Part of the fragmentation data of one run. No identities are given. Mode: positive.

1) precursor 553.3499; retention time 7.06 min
strong (>30%): 309.278 553.349
medium (5-30%): 177.115 210.092 351.176 497.301 545.644 550.331
weak (<5%): 310.279 551.834

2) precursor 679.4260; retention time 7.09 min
strong (>30%): 677.481 679.424
medium (5-30%): 283.264
weak (<5%): 123.041 184.073 232.131 291.200 619.337 676.972 677.362

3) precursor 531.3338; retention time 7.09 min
strong (>30%): 531.334
medium (5-30%): 89.057 133.091 177.110 199.144 309.248 309.278 310.282 529.368
weak (<5%): 172.102

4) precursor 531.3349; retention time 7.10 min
strong (>30%): 531.332
medium (5-30%): 233.137 237.155 279.215 309.285 347.203 528.329 529.323 529.368
weak (<5%): 113.130

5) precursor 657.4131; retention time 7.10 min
strong (>30%): 657.410
medium (5-30%): 133.087 177.111 283.267 329.251 654.400 655.436
weak (<5%): 397.254 594.380 641.251

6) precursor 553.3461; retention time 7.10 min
strong (>30%): 553.347
medium (5-30%): 85.100 89.056 127.149 188.108 309.281
weak (<5%): 130.083 195.106 243.155 249.190

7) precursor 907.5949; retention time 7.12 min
strong (>30%): 907.597
weak (<5%): 131.082 256.907 309.278 467.266 582.404 891.549 903.624 904.098 905.583

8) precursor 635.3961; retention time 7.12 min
strong (>30%): 633.455 635.400
medium (5-30%): 283.261 569.362 633.402
weak (<5%): 184.074 224.010 574.833 591.329 632.363

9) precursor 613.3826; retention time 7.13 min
strong (>30%): 613.388
medium (5-30%): 283.259 309.277 584.376 611.403
weak (<5%): 125.092 133.092 233.154 286.216 523.966

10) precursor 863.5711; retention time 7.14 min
strong (>30%): 863.574
medium (5-30%): 861.563
weak (<5%): 310.281 316.299 333.299 507.310 581.322 820.385 859.584 860.051

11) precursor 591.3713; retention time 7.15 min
strong (>30%): 589.428 591.374
medium (5-30%): 99.080 133.083 271.282 283.265 284.271 411.352 589.867
weak (<5%): 89.063

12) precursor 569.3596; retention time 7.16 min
strong (>30%): 569.359
medium (5-30%): 201.121 201.142 283.261 353.285 566.862 567.351 567.386 567.509
weak (<5%): 328.204

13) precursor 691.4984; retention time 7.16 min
strong (>30%): 691.498
medium (5-30%): 688.470
weak (<5%): 101.059 265.144 267.111 505.346 612.397 688.412 688.912 689.460

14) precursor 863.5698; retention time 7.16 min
strong (>30%): 863.571
weak (<5%): 199.133 217.111 471.301 509.421 509.817 653.884 657.357 696.399 859.507

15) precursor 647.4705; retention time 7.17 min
strong (>30%): 647.471
medium (5-30%): 644.438
weak (<5%): 184.073 217.125 223.128 576.441 593.422 644.012 645.000 645.463

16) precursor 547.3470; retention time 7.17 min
strong (>30%): 545.403 547.348
medium (5-30%): 174.073 267.069 271.261 283.273 284.279 467.386 544.325 544.826

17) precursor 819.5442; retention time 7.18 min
strong (>30%): 819.543
medium (5-30%): 816.484 817.525
weak (<5%): 195.095 199.134 224.982 325.714 397.245 623.365 719.371

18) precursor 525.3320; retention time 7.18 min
strong (>30%): 283.265 525.339
medium (5-30%): 184.078 188.101 284.268 311.039 383.238 504.660 523.352 523.832

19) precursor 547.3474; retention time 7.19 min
strong (>30%): 545.395 547.344
medium (5-30%): 85.103 87.061 159.128 283.269 337.746 467.366 504.305 536.351

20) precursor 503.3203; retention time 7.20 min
strong (>30%): 501.376 503.315
medium (5-30%): 89.058 137.138 190.030 283.263 284.271 336.296 341.305 500.596

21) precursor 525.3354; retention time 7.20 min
strong (>30%): 525.333
medium (5-30%): 83.059 133.086 153.104 184.078 283.267 445.218 522.817 523.353 523.404

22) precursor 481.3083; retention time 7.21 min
strong (>30%): 481.307
medium (5-30%): 283.269 443.356 479.328
weak (<5%): 113.132 177.119 283.172 443.458 450.893 461.363

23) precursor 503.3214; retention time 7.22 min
strong (>30%): 501.366 503.323
medium (5-30%): 178.118 180.086 191.122 220.964 266.256 283.264 443.237 481.283

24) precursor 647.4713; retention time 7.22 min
strong (>30%): 647.472
medium (5-30%): 643.438 644.444 645.445
weak (<5%): 87.078 184.074 249.117 537.304 604.509 645.383

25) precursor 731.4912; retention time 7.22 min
strong (>30%): 731.493
medium (5-30%): 341.197 728.435
weak (<5%): 89.062 148.132 193.115 199.122 229.083 486.100 729.467

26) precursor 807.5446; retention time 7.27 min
strong (>30%): 807.543
weak (<5%): 184.076 283.252 284.264 357.216 803.483 803.581 804.502 805.008 805.525

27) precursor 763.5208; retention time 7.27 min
strong (>30%): 763.521
weak (<5%): 89.058 238.967 310.280 339.225 459.305 587.314 726.493 737.956 761.469

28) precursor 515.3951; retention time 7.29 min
strong (>30%): 515.394
medium (5-30%): 133.081 513.364
weak (<5%): 155.111 175.089 177.090 309.285 311.296 316.305 389.204

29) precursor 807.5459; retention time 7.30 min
strong (>30%): 807.545
weak (<5%): 87.048 183.070 184.075 283.257 383.302 764.147 804.418 804.576 805.525

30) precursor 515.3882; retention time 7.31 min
strong (>30%): 515.393
medium (5-30%): 89.057
weak (<5%): 113.018 119.086 218.107 311.258 392.236 429.282 435.369 513.329

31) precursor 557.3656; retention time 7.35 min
strong (>30%): 557.370
medium (5-30%): 275.095 311.299 540.795 554.880 555.319
weak (<5%): 99.082 163.119 215.048 315.232

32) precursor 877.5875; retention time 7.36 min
strong (>30%): 877.586
medium (5-30%): 873.658
weak (<5%): 235.103 243.176 283.265 309.282 317.177 637.373 660.382 756.971

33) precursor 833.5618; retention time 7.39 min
strong (>30%): 833.560
weak (<5%): 209.153 257.136 297.005 695.498 734.273 818.804 819.263 830.010 830.568

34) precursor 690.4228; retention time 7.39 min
strong (>30%): 690.424
medium (5-30%): 177.117 294.830 309.273 311.293 312.293 686.924 687.443 688.405 688.434

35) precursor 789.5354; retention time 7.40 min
strong (>30%): 789.534
weak (<5%): 127.123 280.235 507.246 507.291 523.368 579.294 603.534 604.539 787.989

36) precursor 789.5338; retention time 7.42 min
strong (>30%): 789.532
medium (5-30%): 603.532
weak (<5%): 305.139 309.281 353.244 657.062 661.396 744.977 760.969 785.500

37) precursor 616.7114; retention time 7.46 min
strong (>30%): 613.428 614.431 616.712
medium (5-30%): 133.084 245.935 311.290 331.959 540.005 558.014 613.907

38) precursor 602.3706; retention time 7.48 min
strong (>30%): 602.374
medium (5-30%): 133.083 177.107 311.295 598.882 599.387 600.386
weak (<5%): 144.080 187.138 309.282

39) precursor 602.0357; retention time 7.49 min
strong (>30%): 602.038
medium (5-30%): 311.296 312.295 598.373 598.882 599.388 599.881 599.918 600.390
weak (<5%): 254.145

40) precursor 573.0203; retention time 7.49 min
strong (>30%): 569.403 570.406 571.406 573.018
medium (5-30%): 133.089 177.115 311.293 312.299 569.875 570.675

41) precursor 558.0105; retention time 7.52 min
strong (>30%): 558.011
medium (5-30%): 188.103 210.114 309.276 311.298 312.300 554.360 554.863 555.356 555.864

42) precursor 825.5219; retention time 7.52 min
strong (>30%): 825.518
medium (5-30%): 177.117 311.294 312.300 821.552 822.564 823.026 823.540
weak (<5%): 790.496 795.041

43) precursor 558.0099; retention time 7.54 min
strong (>30%): 311.297 558.009
medium (5-30%): 89.057 133.085 144.077 166.090 309.276 312.283 554.855 555.354

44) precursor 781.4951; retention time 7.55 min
strong (>30%): 781.492
medium (5-30%): 311.294 777.535 779.010 779.526 779.990
weak (<5%): 221.146 312.299 777.991 778.551

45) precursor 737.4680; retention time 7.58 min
strong (>30%): 737.464
medium (5-30%): 311.295 312.298 734.511 734.996 735.496
weak (<5%): 89.062 133.086 309.280 733.504

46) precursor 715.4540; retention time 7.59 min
strong (>30%): 715.452
medium (5-30%): 311.296 312.300 712.977 713.473
weak (<5%): 265.167 333.186 613.335 704.967 713.580

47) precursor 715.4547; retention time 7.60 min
strong (>30%): 715.456
medium (5-30%): 311.294 312.297 712.980 713.478
weak (<5%): 89.057 133.084 177.111 685.233 711.942

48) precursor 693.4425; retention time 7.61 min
strong (>30%): 693.440
medium (5-30%): 311.296 690.478 690.956 691.473
weak (<5%): 133.087 177.108 312.294 353.227 690.521

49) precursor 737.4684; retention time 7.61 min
strong (>30%): 737.467
medium (5-30%): 311.294 734.993 735.488
weak (<5%): 133.085 209.114 271.154 312.300 733.503 734.514

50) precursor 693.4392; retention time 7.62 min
strong (>30%): 693.440
medium (5-30%): 311.294 690.964 691.472
weak (<5%): 177.113 221.138 312.295 689.489 690.427 690.482

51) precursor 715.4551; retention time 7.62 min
strong (>30%): 715.454
medium (5-30%): 311.291 312.299 712.975
weak (<5%): 265.195 309.279 649.417 656.551 687.490 713.471

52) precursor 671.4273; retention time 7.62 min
strong (>30%): 671.427
medium (5-30%): 311.295 668.947
weak (<5%): 131.072 133.086 155.102 221.144 667.921 668.507 669.453

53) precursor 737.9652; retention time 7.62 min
strong (>30%): 737.968
medium (5-30%): 177.115 309.286 311.296 734.511 735.501 736.459
weak (<5%): 353.218 381.294 733.952

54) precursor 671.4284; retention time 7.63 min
strong (>30%): 671.429
medium (5-30%): 311.294 668.950
weak (<5%): 89.059 133.074 309.289 312.299 667.918 668.402 669.451

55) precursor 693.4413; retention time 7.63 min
strong (>30%): 693.441
medium (5-30%): 311.298 689.479 690.479
weak (<5%): 133.085 551.299 685.911 690.431 690.964 691.505

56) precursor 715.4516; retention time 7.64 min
strong (>30%): 715.450
medium (5-30%): 89.058 311.294 712.977 713.468
weak (<5%): 149.100 217.196 243.157 671.430 704.968

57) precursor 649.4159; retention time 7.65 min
strong (>30%): 649.412
medium (5-30%): 184.074 311.297 647.436
weak (<5%): 177.115 312.309 443.365 645.907 646.467 647.396

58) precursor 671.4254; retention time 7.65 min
strong (>30%): 671.427
medium (5-30%): 311.294 668.952 669.403
weak (<5%): 89.059 133.084 309.289 312.293 668.480 669.909

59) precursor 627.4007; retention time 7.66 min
strong (>30%): 627.401
medium (5-30%): 311.294 312.297 624.037
weak (<5%): 138.100 313.304 623.903 625.029 625.378 625.417

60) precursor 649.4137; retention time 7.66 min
strong (>30%): 649.414
medium (5-30%): 311.295 312.301 646.466
weak (<5%): 102.065 133.084 638.913 645.450 647.386 647.441

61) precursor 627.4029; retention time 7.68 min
strong (>30%): 627.403
medium (5-30%): 311.296 624.031 624.920
weak (<5%): 133.085 171.016 616.415 623.897 625.047 625.416

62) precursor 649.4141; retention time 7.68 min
strong (>30%): 649.417
medium (5-30%): 311.293 646.459
weak (<5%): 89.059 117.089 184.072 312.287 645.463 646.937 647.416

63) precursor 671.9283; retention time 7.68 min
strong (>30%): 669.442 671.927
medium (5-30%): 154.945 309.280 311.291 312.301 668.413 668.752 668.943 669.971

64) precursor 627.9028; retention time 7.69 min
strong (>30%): 627.904
medium (5-30%): 311.295 439.359 624.378 624.927 625.032 625.391
weak (<5%): 342.697 392.960 571.402

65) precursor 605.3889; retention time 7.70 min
strong (>30%): 605.390
medium (5-30%): 89.058 311.295 312.299 603.397 603.461
weak (<5%): 133.084 569.324 601.886 602.701

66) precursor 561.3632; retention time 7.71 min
strong (>30%): 311.292 561.363
medium (5-30%): 133.088 245.144 311.238 312.298 558.390 558.817
weak (<5%): 281.253 479.157

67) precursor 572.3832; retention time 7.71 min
strong (>30%): 233.133 311.297 312.293 569.367 569.408 570.396
medium (5-30%): 109.099 118.092 193.154 198.073

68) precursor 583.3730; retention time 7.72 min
strong (>30%): 583.373
medium (5-30%): 311.300 572.880 581.382
weak (<5%): 125.095 126.078 177.118 312.299 321.239 448.198

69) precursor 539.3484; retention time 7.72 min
strong (>30%): 539.349
medium (5-30%): 311.292
weak (<5%): 89.066 90.972 173.131 199.135 221.141 267.270 320.701 344.244

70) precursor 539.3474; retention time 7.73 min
strong (>30%): 539.348
medium (5-30%): 311.298
weak (<5%): 83.084 109.095 312.286 535.559 536.991 537.259 537.328 537.374

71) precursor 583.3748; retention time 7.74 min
strong (>30%): 583.375
medium (5-30%): 311.292 579.863 580.907
weak (<5%): 191.011 310.282 372.186 567.456 580.386 580.852

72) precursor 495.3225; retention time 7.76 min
strong (>30%): 495.320
medium (5-30%): 133.084 177.115 199.127 254.253
weak (<5%): 159.994 213.193 252.183 311.307 455.343

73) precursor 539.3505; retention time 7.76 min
strong (>30%): 539.350
medium (5-30%): 89.060 251.162 311.296 537.387
weak (<5%): 97.067 133.084 135.118 282.285 537.261

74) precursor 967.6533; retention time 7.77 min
strong (>30%): 967.651
weak (<5%): 171.122 191.008 256.046 311.294 617.707 683.400 873.449 963.609 963.714

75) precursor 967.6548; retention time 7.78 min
strong (>30%): 967.655
weak (<5%): 149.099 173.913 174.134 253.040 339.084 683.384 774.987 964.631 965.668

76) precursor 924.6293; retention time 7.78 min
strong (>30%): 924.633
medium (5-30%): 922.020
weak (<5%): 215.113 279.189 311.180 311.291 792.925 899.280 920.303 923.014

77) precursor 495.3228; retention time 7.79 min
strong (>30%): 495.324
medium (5-30%): 311.293 493.349
weak (<5%): 221.139 267.264 348.958 438.654 453.337 480.156 493.312

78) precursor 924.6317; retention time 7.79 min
strong (>30%): 924.632
medium (5-30%): 922.006
weak (<5%): 161.043 636.905 891.374 920.630 920.852 921.115 921.678 922.998

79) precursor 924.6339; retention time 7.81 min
strong (>30%): 924.634
medium (5-30%): 639.353 840.533 922.004
weak (<5%): 245.127 637.405 922.193 922.564 922.632 923.047

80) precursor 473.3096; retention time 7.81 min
strong (>30%): 473.307
medium (5-30%): 158.991 267.277 311.294 314.033 397.371 427.358 457.350 470.305 471.803

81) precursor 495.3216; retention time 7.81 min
strong (>30%): 495.322
medium (5-30%): 135.118 271.915 453.331 456.003 493.346
weak (<5%): 184.076 259.116 277.139 312.315

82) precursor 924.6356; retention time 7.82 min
strong (>30%): 924.629
medium (5-30%): 921.603 922.016 922.622
weak (<5%): 299.969 312.302 367.182 802.453 861.556 922.582

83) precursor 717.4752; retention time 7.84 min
strong (>30%): 717.473
medium (5-30%): 184.076 215.133 648.422 713.479 713.523 714.480 715.436 715.516 715.964

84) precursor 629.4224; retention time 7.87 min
strong (>30%): 629.425
medium (5-30%): 249.150 303.126 305.163 309.283 319.130 593.010 599.791 627.419 627.890

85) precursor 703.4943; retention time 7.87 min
strong (>30%): 703.496
weak (<5%): 235.181 310.287 325.080 389.230 401.228 699.997 700.434 701.501 701.577

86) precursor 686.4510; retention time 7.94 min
strong (>30%): 686.452
medium (5-30%): 81.028 124.082 221.140 311.294 312.293 313.302 670.410 684.469 684.909

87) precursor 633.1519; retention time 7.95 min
strong (>30%): 311.296 633.152
medium (5-30%): 178.100 225.041 267.997 312.298 356.070 630.421 631.403 631.475

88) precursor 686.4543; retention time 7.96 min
strong (>30%): 686.451
medium (5-30%): 181.080 199.134 312.292 439.823 483.156 521.292 683.529 683.922 684.758

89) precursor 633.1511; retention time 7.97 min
strong (>30%): 311.297 633.154
medium (5-30%): 224.069 372.101 373.113 381.264 512.924 629.418 630.491 631.455

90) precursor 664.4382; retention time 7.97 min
strong (>30%): 660.479 661.474 662.476 664.436
medium (5-30%): 184.056 221.148 284.817 311.301 612.030 662.434

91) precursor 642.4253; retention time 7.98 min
strong (>30%): 642.427
medium (5-30%): 199.119 259.964 266.165 280.204 568.637 588.915 635.428 639.391 639.906

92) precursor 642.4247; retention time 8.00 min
strong (>30%): 642.424
medium (5-30%): 125.130 137.000 153.006 181.175 237.146 585.869 610.429 640.733 640.912

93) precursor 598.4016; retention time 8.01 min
strong (>30%): 598.401
medium (5-30%): 93.067 438.166 596.429 596.708
weak (<5%): 90.976 131.054 223.059 391.230 536.382

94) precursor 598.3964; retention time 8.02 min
strong (>30%): 598.403
medium (5-30%): 82.949 412.791 534.414 541.893 555.369 595.521
weak (<5%): 133.085 328.177 565.910

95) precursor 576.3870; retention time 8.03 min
strong (>30%): 576.388
medium (5-30%): 87.041 133.086 134.090 155.096 396.232 459.914 565.382 573.424 574.460

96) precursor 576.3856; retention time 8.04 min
strong (>30%): 576.387
medium (5-30%): 188.102 242.889 243.162 518.002 551.235 570.022 573.433 573.895 574.413

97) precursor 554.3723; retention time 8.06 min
strong (>30%): 554.366
medium (5-30%): 89.064 177.104 221.151 275.153 409.359 414.943 427.274 536.525 551.390

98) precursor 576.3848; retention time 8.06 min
strong (>30%): 576.387
medium (5-30%): 81.066 85.100 107.069 166.063 188.104 252.133 433.261 573.436 574.397

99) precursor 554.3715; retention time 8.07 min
strong (>30%): 554.372
medium (5-30%): 88.068 89.059 133.107 173.080 283.199 326.027 485.477 548.322 551.320

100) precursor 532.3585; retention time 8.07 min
strong (>30%): 532.365
medium (5-30%): 124.080 133.087 165.106 287.189 345.136 349.266 514.145 515.883 522.867

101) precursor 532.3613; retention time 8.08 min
strong (>30%): 532.358
medium (5-30%): 177.110 243.143 249.104 529.392 529.879
weak (<5%): 337.310 372.999 435.196 529.046

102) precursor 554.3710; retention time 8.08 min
strong (>30%): 554.375
medium (5-30%): 146.097 163.024 217.197 266.151 385.740 425.303 551.328 551.401 552.390

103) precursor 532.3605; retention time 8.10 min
strong (>30%): 532.354
medium (5-30%): 113.059 133.083 210.993 269.090 331.235 341.337 397.279 472.166 529.423

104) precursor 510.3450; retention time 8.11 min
strong (>30%): 510.342
medium (5-30%): 89.060 164.926 221.138 227.125 302.835 444.000 473.004 508.294 508.355

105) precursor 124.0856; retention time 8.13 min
strong (>30%): 124.086
weak (<5%): 84.055

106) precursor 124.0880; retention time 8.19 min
strong (>30%): 124.086
weak (<5%): 83.043

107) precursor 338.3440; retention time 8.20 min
strong (>30%): 338.341
medium (5-30%): 83.085 85.101 93.067 97.070 100.078 170.149 198.182 303.307 321.326

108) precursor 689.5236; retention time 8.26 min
strong (>30%): 689.520
medium (5-30%): 180.972 256.828 310.280 353.804 371.257 541.860 547.671 586.524 687.451

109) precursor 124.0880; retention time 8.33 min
strong (>30%): 124.086
weak (<5%): 83.061 84.054

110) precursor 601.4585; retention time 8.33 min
strong (>30%): 601.462
medium (5-30%): 119.086 186.981 204.190 283.052 287.192 423.765 431.918 457.329 470.387

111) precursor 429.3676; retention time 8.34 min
strong (>30%): 429.373
medium (5-30%): 123.105 131.082 135.116 150.138 187.097 256.211 263.126 411.358 413.387

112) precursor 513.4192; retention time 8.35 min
strong (>30%): 513.412
medium (5-30%): 80.939 190.904 260.967 345.985 397.809 453.715 495.448 511.283 511.316

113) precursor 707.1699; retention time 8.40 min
strong (>30%): 707.169
medium (5-30%): 106.038 147.067 285.009 287.202 357.082 447.118 531.056 622.607 704.442

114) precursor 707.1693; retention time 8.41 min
strong (>30%): 707.168
medium (5-30%): 447.117
weak (<5%): 184.081 221.123 297.075 358.078 372.086 430.102 705.432 705.508

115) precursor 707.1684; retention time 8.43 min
strong (>30%): 707.168
medium (5-30%): 108.085 223.065 224.068 284.997 299.061 371.098 412.867 447.109 705.508

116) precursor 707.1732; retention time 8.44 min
strong (>30%): 707.165
medium (5-30%): 299.073 423.368
weak (<5%): 167.054 264.987 335.213 357.076 544.077 703.991 704.920

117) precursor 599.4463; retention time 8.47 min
strong (>30%): 599.447
medium (5-30%): 185.134 189.163 209.904 215.164 235.154 284.813 382.793 385.774 596.330

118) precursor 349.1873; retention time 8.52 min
strong (>30%): 349.186
medium (5-30%): 82.946 128.953 163.073 215.836 270.227 303.143
